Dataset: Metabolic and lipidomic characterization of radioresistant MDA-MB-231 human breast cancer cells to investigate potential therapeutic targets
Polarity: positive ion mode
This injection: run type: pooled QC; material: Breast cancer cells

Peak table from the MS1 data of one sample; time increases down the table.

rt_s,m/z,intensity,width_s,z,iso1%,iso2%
49,832.8,2.3e4,16,-,-,-
49,585.4,2.0e4,6,-,-,-
49,684.1,1.9e4,6,-,-,-
49,622.6,1.8e4,2,-,-,-
49,735.2,1.7e4,2,-,-,-
49,754.5,1.6e4,5,-,-,-
50,578.1,2.7e4,8,-,-,-
50,594.1,2.6e4,2,-,-,-
50,815.1,2.5e4,13,-,-,-
50,834.0,2.1e4,11,-,-,-
50,748.5,1.7e4,4,-,-,-
50,1170.5,1.7e4,3,-,-,-
50,834.3,1.7e4,2,-,-,-
50,704.4,2.6e4,2,-,-,-
50,808.6,2.4e4,6,-,-,-
50,617.0,2.0e4,4,-,-,-
50,598.7,1.9e4,9,1,52,-
50,575.2,1.6e4,2,-,-,-
50,577.1,2.4e4,9,-,-,-
50,895.8,2.2e4,4,-,-,-
50,816.6,2.9e4,15,-,-,-
50,1036.6,2.5e4,10,-,-,-
50,613.0,2.1e4,5,-,-,-
50,509.0,1.8e4,2,-,-,-
50,702.2,1.7e4,1,-,-,-
50,688.4,1.6e4,5,-,-,-
50,522.2,1.6e4,2,-,-,-
50,768.5,2.3e4,2,-,-,-
50,705.3,1.7e4,12,-,-,-
50,581.0,1.7e4,2,-,-,-
50,684.4,1.7e4,2,-,-,-
50,842.8,1.6e4,5,-,-,-
50,746.7,2.5e4,1,-,-,-
50,1035.9,2.3e4,16,-,-,-
50,836.2,1.8e4,9,-,-,-
50,776.2,1.6e4,3,-,-,-
50,599.6,1.6e4,1,-,-,-
50,832.1,2.5e4,7,-,-,-
50,799.8,2.4e4,1,-,-,-
50,703.5,2.3e4,5,-,-,-
50,894.9,2.2e4,3,-,-,-
50,632.9,2.2e4,8,-,-,-
50,730.6,1.8e4,5,-,-,-
50,835.2,1.8e4,8,-,-,-
50,831.1,1.6e4,6,-,-,-
50,575.8,1.6e4,2,-,-,-
50,832.5,2.2e4,5,-,-,-
50,814.6,2.2e4,4,-,-,-
50,794.5,2.0e4,11,-,-,-
50,1042.2,1.6e4,2,1,95,-
51,585.1,2.5e4,9,-,-,-
51,815.1,2.3e4,6,-,-,-
51,564.5,2.0e4,2,-,-,-
51,522.4,1.7e4,1,-,-,-
51,564.2,2.3e4,6,-,-,-
51,721.6,2.1e4,2,-,-,-
51,615.2,2.0e4,5,-,-,-
51,608.0,1.6e4,1,-,-,-
51,687.3,1.6e4,11,-,-,-
51,1038.3,1.6e4,1,-,-,-
51,719.6,2.0e4,7,-,-,-
51,642.1,1.9e4,3,-,-,-
51,1054.4,1.7e4,1,-,-,-
51,776.8,1.6e4,1,-,-,-
51,578.4,3.1e4,3,-,-,-
51,577.0,2.9e4,1,-,-,-
51,703.8,2.1e4,2,-,-,-
51,780.4,2.0e4,6,-,-,-
51,590.9,1.7e4,4,-,-,-
51,770.4,1.6e4,1,-,-,-
51,718.5,2.5e4,4,-,-,-
51,817.7,2.1e4,1,-,-,-
51,797.5,1.8e4,5,-,-,-
51,823.1,1.9e4,9,-,-,-
51,592.0,1.7e4,5,-,-,-
51,791.4,1.6e4,5,-,-,-
51,508.4,2.1e4,2,-,-,-
51,626.7,2.1e4,13,-,-,-
51,814.2,1.8e4,7,-,-,-
51,986.4,1.8e4,4,-,-,-
51,684.8,1.7e4,3,-,-,-
51,784.0,2.4e4,4,-,-,-
51,757.8,2.1e4,3,-,-,-
51,792.6,1.9e4,6,1,81,-
51,839.0,1.7e4,3,-,-,-
51,1040.1,1.6e4,6,-,-,-
52,608.8,3.3e4,13,-,-,-
52,782.6,3.2e4,8,-,-,-
52,625.2,2.2e4,3,-,-,-
52,810.8,2.0e4,1,-,-,-
52,613.3,1.9e4,2,-,-,-
52,831.6,1.8e4,5,-,-,-
52,1169.4,1.8e4,10,-,-,-
52,826.0,1.6e4,5,1,74,-
52,628.9,1.6e4,7,-,-,-
52,816.0,2.7e4,6,-,-,-
52,626.6,2.2e4,3,-,-,-
52,719.5,1.9e4,9,-,-,-
52,828.5,1.8e4,1,1,58,-
52,607.4,1.7e4,2,-,-,-
52,640.7,1.7e4,3,-,-,-
52,841.2,2.0e4,1,-,-,-
52,1054.7,1.9e4,6,1,73,-
52,822.7,2.3e4,10,-,-,-
52,706.5,2.2e4,5,-,-,-
52,591.0,2.1e4,6,-,-,-
52,719.3,2.0e4,4,-,-,-
52,895.1,2.0e4,1,-,-,-
52,811.8,1.9e4,18,-,-,-
52,769.5,1.7e4,6,-,-,-
52,895.7,2.8e4,13,-,-,-
52,790.3,2.3e4,3,-,-,-
52,744.5,1.9e4,9,-,-,-
52,848.2,1.8e4,1,-,-,-
52,1072.0,1.6e4,5,-,-,-
52,1033.1,1.6e4,3,-,-,-
52,611.2,2.8e4,2,-,-,-
52,1034.4,2.0e4,7,-,-,-
52,624.5,1.9e4,10,-,-,-
52,795.3,1.8e4,4,-,-,-
52,579.0,2.9e4,4,-,-,-
52,824.0,2.4e4,5,-,-,-
52,626.6,2.3e4,8,-,-,-
52,594.0,2.7e4,6,-,-,-
52,612.9,2.4e4,7,-,-,-
52,809.3,2.1e4,4,-,-,-
52,1169.2,1.9e4,5,-,-,-
52,894.7,1.9e4,2,-,-,-
53,804.7,3.3e4,2,-,-,-
53,774.7,3.1e4,15,1,62,-
53,782.6,3.0e4,5,-,-,-
53,508.6,2.6e4,3,-,-,-
53,718.4,2.6e4,4,-,-,-
53,821.4,2.5e4,3,-,-,-
53,816.4,1.9e4,1,-,-,-
53,796.3,1.8e4,5,-,-,-
53,985.3,2.9e4,3,-,-,-
53,774.4,2.3e4,6,-,-,-
53,1054.8,2.0e4,4,-,-,-
53,704.8,2.0e4,1,-,-,-
53,606.4,1.9e4,5,-,-,-
53,774.0,1.8e4,6,-,-,-
53,792.7,1.7e4,1,-,-,-
53,944.1,1.7e4,9,1,84,-
53,609.9,3.1e4,6,-,-,-
53,759.5,3.0e4,7,-,-,-
53,813.5,2.0e4,6,-,-,-
53,735.4,1.7e4,12,-,-,-
53,617.2,1.9e4,3,-,-,-
53,763.5,1.7e4,8,-,-,-
53,826.6,1.6e4,5,-,-,-
53,1009.4,3.3e4,15,-,-,-
53,595.6,2.7e4,1,-,-,-
53,564.1,2.6e4,4,-,-,-
53,835.4,2.2e4,6,-,-,-
53,721.6,2.1e4,1,-,-,-
53,562.8,2.3e4,1,-,-,-
53,810.6,2.3e4,6,-,-,-
53,592.3,2.2e4,5,-,-,-
53,1039.0,1.7e4,1,-,-,-
53,686.1,1.7e4,7,-,-,-
53,773.4,1.6e4,16,-,-,-
53,598.2,1.6e4,4,-,-,-
53,608.8,2.9e4,15,-,-,-
53,817.8,2.9e4,3,-,-,-
53,615.1,2.5e4,1,-,-,-
53,793.9,1.7e4,1,-,-,-
53,1034.2,1.7e4,2,-,-,-
53,685.1,1.6e4,2,-,-,-
53,537.0,1.6e4,15,-,-,-
54,609.0,3.0e4,2,-,-,-
54,522.6,2.0e4,7,-,-,-
54,984.7,1.9e4,4,-,-,-
54,639.2,1.8e4,6,-,-,-
54,590.5,1.7e4,5,-,-,-
54,791.2,1.7e4,2,-,-,-
54,575.9,1.6e4,5,-,-,-
54,820.8,2.4e4,11,-,-,-
54,754.5,1.7e4,5,-,-,-
54,792.2,1.7e4,5,1,76,-
54,671.2,2.0e4,7,-,-,-
54,480.6,1.7e4,6,-,-,-
54,676.4,1.6e4,1,-,-,-
54,733.9,2.6e4,4,-,-,-
54,808.4,2.6e4,6,-,-,-
54,766.5,1.9e4,7,-,-,-
54,834.0,2.1e4,0,-,-,-
54,1072.0,2.0e4,2,-,-,-
54,641.2,2.0e4,15,-,-,-
54,591.0,1.7e4,3,-,-,-
54,987.2,1.6e4,2,-,-,-
54,836.1,1.6e4,5,-,-,-
54,616.7,1.6e4,9,-,-,-
54,785.6,3.4e4,5,-,-,-
54,733.6,3.3e4,7,-,-,-
54,895.7,2.9e4,3,-,-,-
54,718.5,2.5e4,6,-,-,-
54,816.4,2.1e4,2,-,-,-
54,752.3,1.8e4,11,-,-,-
54,562.6,2.1e4,2,-,-,-
